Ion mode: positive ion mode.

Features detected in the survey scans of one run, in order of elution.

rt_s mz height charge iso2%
920 448.255 1.2e1 - -
920 733.716 1.1e1 - -
920 610.612 6.1e1 - -
920 565.558 3.9e1 - -
920 716.700 1.7e1 - -
920 113.517 1.7e1 - -
920 732.719 1.3e1 - -
920 111.278 1.0e1 - -
921 506.464 5.6e1 - -
921 537.515 4.5e1 - -
921 658.617 3.2e1 - -
921 645.615 2.6e1 - -
921 698.664 2.2e1 - -
921 710.661 2.1e1 - -
921 571.492 1.5e1 - -
921 136.020 1.5e1 - -
921 634.629 6.4e1 - -
921 636.641 6.1e1 1 -
921 581.580 5.1e1 - -
921 661.646 3.5e1 - -
921 483.473 2.4e1 - -
921 102.089 1.7e1 - -
922 595.606 4.5e1 - -
922 468.457 3.4e1 - -
922 530.476 3.3e1 - -
922 589.549 3.1e1 - -
922 495.472 2.8e1 - -
922 311.255 1.5e1 - -
922 467.448 1.5e1 - -
922 494.473 5.0e1 - -
922 553.551 4.4e1 - -
922 664.670 4.3e1 - -
922 114.017 3.2e1 - -
922 140.960 2.8e1 - -
922 450.388 2.3e1 - -
922 156.989 2.2e1 - -
923 427.300 5.5e1 - -
923 662.658 5.0e1 - -
923 383.273 3.7e1 - -
923 633.618 4.5e1 - -
923 686.657 3.5e1 - -
923 640.572 2.9e1 - -
923 670.614 2.6e1 - -
923 659.626 2.3e1 - -
924 558.504 4.5e1 - -
924 621.620 3.5e1 - -
924 631.599 3.3e1 - -
924 527.530 3.2e1 - -
924 657.634 2.4e1 - -
924 720.729 1.9e1 - -
924 490.436 1.9e1 - -
924 632.617 6.0e1 - -
924 646.618 4.9e1 - -
924 651.660 3.4e1 - -
924 302.906 1.6e1 - -
925 636.648 6.9e1 - -
925 593.571 4.9e1 - -
925 484.481 4.0e1 - -
925 597.608 3.8e1 - -
925 626.652 2.2e1 - -
925 573.536 2.2e1 - -
925 479.445 1.6e1 - -
925 537.523 6.4e1 - -
925 496.480 6.0e1 - -
925 600.552 4.3e1 - -
925 511.500 3.7e1 - -
925 117.959 1.9e1 - -
925 313.908 1.9e1 - -
925 744.721 1.8e1 - -
925 671.645 1.6e1 - -
926 506.473 5.4e1 - -
926 644.613 5.1e1 - -
926 509.486 3.6e1 - -
926 110.018 3.4e1 - -
926 583.603 3.0e1 - -
926 542.552 2.7e1 - -
926 632.604 5.1e1 - -
926 243.888 4.8e1 - -
926 595.601 4.1e1 - -
926 684.617 2.0e1 - -
927 512.514 6.6e1 - -
927 658.626 4.9e1 - -
927 165.994 3.4e1 - -
927 661.647 3.4e1 - -
927 702.675 2.9e1 - -
927 586.537 5.0e1 - -
927 674.660 4.7e1 1 -
927 569.593 3.2e1 - -
927 384.286 2.6e1 - -
927 696.656 2.1e1 - -
927 701.671 2.0e1 - -
927 158.967 1.8e1 - -
927 476.422 1.4e1 - -
928 577.554 5.3e1 - -
928 575.533 4.9e1 - -
928 572.525 4.8e1 - -
928 603.562 4.1e1 - -
928 525.515 3.9e1 - -
928 718.725 2.5e1 - -
928 486.517 1.9e1 - -
928 693.701 1.8e1 - -
928 456.460 1.8e1 - -
928 105.956 1.0e1 - -
929 145.957 5.8e1 - -
929 607.596 4.3e1 - -
929 518.477 4.3e1 - -
929 716.694 2.8e1 - -
929 103.956 2.2e1 - -
929 681.722 1.4e1 - -
929 325.266 1.3e1 - -
929 385.276 1.1e1 - -
929 567.564 4.9e1 - -
929 690.685 3.1e1 1 -
929 113.966 2.7e1 - -
929 705.680 1.9e1 - -
929 671.625 1.4e1 - -
929 167.986 1.2e1 - -
930 605.586 4.7e1 - -
930 611.641 3.6e1 - -
930 694.696 2.6e1 - -
930 530.464 2.4e1 - -
930 507.474 2.2e1 - -
930 100.955 1.6e1 - -
930 493.459 1.6e1 - -
930 743.696 1.1e1 - -
930 563.540 5.1e1 - -
930 507.274 4.9e1 - -
930 678.681 4.9e1 - -
930 652.658 4.6e1 - -
930 544.489 4.5e1 - -
930 146.980 3.7e1 - -
930 158.970 3.2e1 - -
930 468.460 3.2e1 - -
930 521.497 2.9e1 - -
930 427.306 2.9e1 - -
930 183.958 1.4e1 - -
931 553.551 5.8e1 - -
931 551.532 5.3e1 - -
931 603.574 4.3e1 - -
931 511.498 4.0e1 - -
931 706.710 2.5e1 - -
931 471.334 2.3e1 - -
931 137.964 1.6e1 - -
931 136.024 1.2e1 - -
931 138.976 3.3e1 - -
931 687.659 2.3e1 - -
932 555.559 4.4e1 - -
932 497.483 2.8e1 - -
932 677.676 2.3e1 - -
932 458.336 1.3e1 - -
932 591.563 4.6e1 - -
932 558.501 4.2e1 - -
932 643.608 2.9e1 - -
932 700.664 2.7e1 - -
933 624.633 6.5e1 - -
933 688.681 3.8e1 - -
933 647.630 3.3e1 - -
933 165.990 3.2e1 - -
933 470.475 3.2e1 - -
933 413.272 3.0e1 - -
933 102.089 2.6e1 - -
933 705.699 1.5e1 - -
933 455.450 1.2e1 - -
933 549.520 5.7e1 - -
933 642.589 3.4e1 - -
933 584.619 3.2e1 - -
933 507.480 2.4e1 - -
933 458.475 1.3e1 - -
934 186.984 4.9e1 - -
934 482.463 4.8e1 - -
934 690.682 4.5e1 - -
934 523.506 4.2e1 - -
934 514.525 3.6e1 1 -
934 670.615 3.4e1 - -
934 427.300 2.7e1 - -
934 677.689 2.3e1 - -
934 486.498 2.2e1 - -
934 527.252 1.9e1 - -
934 481.456 1.7e1 - -
934 577.547 6.0e1 - -
934 593.577 5.2e1 - -
934 692.694 3.9e1 - -
934 518.482 3.6e1 - -
934 509.478 3.6e1 - -
934 649.651 3.5e1 - -
934 633.619 3.5e1 - -
934 678.692 3.5e1 - -
934 597.610 3.2e1 - -
934 703.683 2.3e1 - -
935 532.486 5.6e1 - -
935 586.542 4.4e1 - -
935 688.668 4.3e1 - -
935 492.455 3.2e1 - -
935 101.508 2.8e1 - -
935 493.448 2.0e1 - -
935 701.672 1.3e1 - -
935 551.540 6.6e1 - -
935 569.580 4.3e1 - -
935 619.588 4.2e1 - -
935 656.603 3.9e1 - -
935 583.593 3.3e1 - -
935 499.502 2.9e1 - -
935 138.976 2.8e1 - -
935 476.428 1.6e1 - -
936 600.546 6.2e1 - -
936 609.621 5.0e1 - -
936 728.709 2.2e1 - -
936 512.517 6.3e1 - -
936 591.570 5.6e1 - -
936 658.631 5.0e1 - -
936 115.965 3.5e1 - -
936 500.518 3.1e1 - -
936 443.328 2.3e1 - -
936 245.881 2.1e1 - -
936 641.578 1.9e1 - -
936 117.961 1.8e1 - -
936 313.902 1.2e1 - -
936 113.965 1.1e1 - -
937 496.487 6.1e1 - -
937 553.560 5.9e1 - -
937 506.473 5.2e1 - -
937 678.669 5.2e1 - -
937 555.570 4.8e1 - -
937 712.669 2.9e1 - -
937 456.463 1.9e1 - -
937 498.502 5.7e1 - -
937 572.516 4.5e1 - -
937 677.678 2.8e1 - -
937 183.971 2.0e1 - -
938 616.576 6.9e1 - -
938 539.538 5.8e1 - -
938 595.604 4.7e1 - -
938 547.507 3.5e1 - -
938 679.692 2.4e1 - -
938 478.433 2.3e1 - -
938 341.265 1.7e1 - -
938 736.773 1.7e1 - -
938 129.989 1.3e1 - -
938 638.642 6.6e1 - -
938 660.642 6.2e1 - -
938 593.577 5.8e1 - -
938 482.472 5.6e1 - -
938 635.638 4.2e1 - -
938 516.437 2.2e1 - -
938 617.424 1.2e1 - -
939 652.664 5.3e1 - -
939 186.980 4.8e1 - -
939 647.641 3.8e1 - -
939 497.497 3.5e1 - -
939 547.495 3.4e1 - -
939 469.461 1.5e1 - -
939 327.244 1.3e1 - -
939 101.966 1.2e1 - -
939 553.550 6.7e1 - -
939 630.598 5.8e1 - -
939 589.549 4.6e1 - -
939 633.606 4.5e1 - -
939 507.267 4.3e1 - -
939 561.510 4.0e1 - -
939 243.884 3.8e1 - -
939 687.670 2.1e1 - -
939 545.473 1.7e1 - -
939 742.730 1.6e1 - -
939 438.407 1.3e1 - -
940 605.583 5.7e1 - -
940 542.558 4.6e1 1 -
940 511.507 3.5e1 - -
940 659.622 3.1e1 - -
940 453.782 1.8e1 - -
940 421.341 1.1e1 - -
940 429.310 1.1e1 - -
940 558.505 4.2e1 - -
940 468.458 3.6e1 - -
940 511.499 3.4e1 - -
940 521.496 3.1e1 - -
940 500.505 2.3e1 - -
940 691.701 2.2e1 - -
940 481.468 1.6e1 - -
941 644.616 6.2e1 - -
941 607.588 5.8e1 - -
941 471.343 2.2e1 - -
941 770.756 1.3e1 - -
941 537.516 5.5e1 - -
941 595.594 5.2e1 - -
941 642.594 4.5e1 - -
941 518.470 4.0e1 - -
941 603.552 3.9e1 - -
941 700.676 3.3e1 - -
941 170.096 1.3e1 - -
942 565.555 5.8e1 - -
942 586.528 5.5e1 - -
942 138.979 2.7e1 - -
942 478.437 2.6e1 - -
942 458.472 1.9e1 - -
942 531.374 1.2e1 - -
942 462.407 1.0e1 - -
942 713.697 1.0e1 - -
942 581.582 6.7e1 - -
942 498.502 6.2e1 - -
942 674.667 5.5e1 - -
942 617.575 5.3e1 - -
942 678.684 4.8e1 - -
942 626.633 3.5e1 - -
942 704.697 3.3e1 - -
942 703.683 2.5e1 - -
942 472.483 1.9e1 - -
942 457.327 1.5e1 - -
943 600.547 5.8e1 - -
943 647.619 4.3e1 - -
943 547.504 3.7e1 - -
943 516.462 1.9e1 - -
943 505.249 1.9e1 - -
943 452.428 1.5e1 - -
943 532.493 4.8e1 - -
943 666.678 4.5e1 - -
943 688.659 4.3e1 1 -
943 186.983 3.8e1 - -
943 497.489 2.6e1 - -
943 495.489 2.2e1 - -
943 355.284 1.7e1 - -
943 927.232 1.3e1 - -
944 555.567 4.8e1 - -
944 647.630 4.1e1 - -
944 663.653 3.8e1 - -
944 513.521 3.3e1 - -
944 679.678 3.1e1 - -
944 493.446 1.8e1 - -
944 743.697 1.7e1 - -
944 147.940 1.6e1 - -
944 245.880 1.4e1 - -
944 183.968 1.2e1 - -
944 662.663 6.3e1 - -
944 614.553 6.0e1 - -
944 589.558 5.1e1 - -
944 670.635 3.8e1 - -
944 528.545 3.8e1 - -
944 480.449 3.7e1 - -
944 559.494 2.9e1 - -
944 487.359 2.2e1 - -
944 585.503 2.1e1 - -
944 313.261 1.8e1 - -
944 102.092 1.6e1 - -
944 162.906 1.4e1 - -
945 577.555 6.2e1 - -
945 672.644 4.9e1 - -
945 523.502 4.2e1 - -
945 626.549 3.4e1 - -
945 598.526 3.2e1 - -
945 653.670 2.6e1 - -
945 712.680 2.6e1 - -
945 265.961 1.9e1 - -
945 114.018 1.5e1 - -
945 101.963 1.3e1 - -
945 113.516 1.0e1 - -
945 520.484 6.6e1 - -
945 407.335 5.5e1 - -
945 690.687 5.4e1 - -
945 158.965 3.6e1 - -
945 530.468 3.5e1 - -
945 587.539 3.0e1 - -
945 471.338 2.8e1 - -
945 444.457 1.4e1 - -
945 488.404 1.4e1 - -
946 482.473 4.5e1 - -
946 542.569 4.1e1 - -
946 651.658 4.0e1 - -
946 186.980 3.6e1 - -
946 744.727 2.1e1 - -
946 617.409 1.1e1 - -
946 496.483 7.0e1 - -
946 649.636 4.2e1 - -
946 640.584 4.1e1 - -
946 485.339 3.7e1 - -
946 507.265 3.4e1 - -
946 413.276 2.6e1 - -
946 485.484 2.0e1 - -
947 581.586 6.4e1 - -
947 112.519 4.3e1 - -
947 700.663 3.6e1 - -
947 505.450 1.7e1 - -
947 100.961 1.1e1 - -
947 546.500 6.5e1 - -
947 563.542 4.9e1 - -
947 569.573 4.2e1 - -
947 704.689 3.7e1 - -
947 706.708 3.0e1 1 -
947 500.517 2.9e1 - -
947 341.269 1.9e1 - -
947 487.374 1.7e1 - -
947 619.451 1.2e1 - -
948 539.537 5.8e1 - -
948 570.585 4.4e1 - -
948 572.515 3.9e1 - -
948 639.649 3.9e1 - -
948 679.689 2.5e1 - -
948 454.440 2.0e1 - -
948 453.779 1.1e1 - -
948 591.555 6.5e1 - -
948 658.631 5.2e1 - -
948 484.481 4.2e1 - -
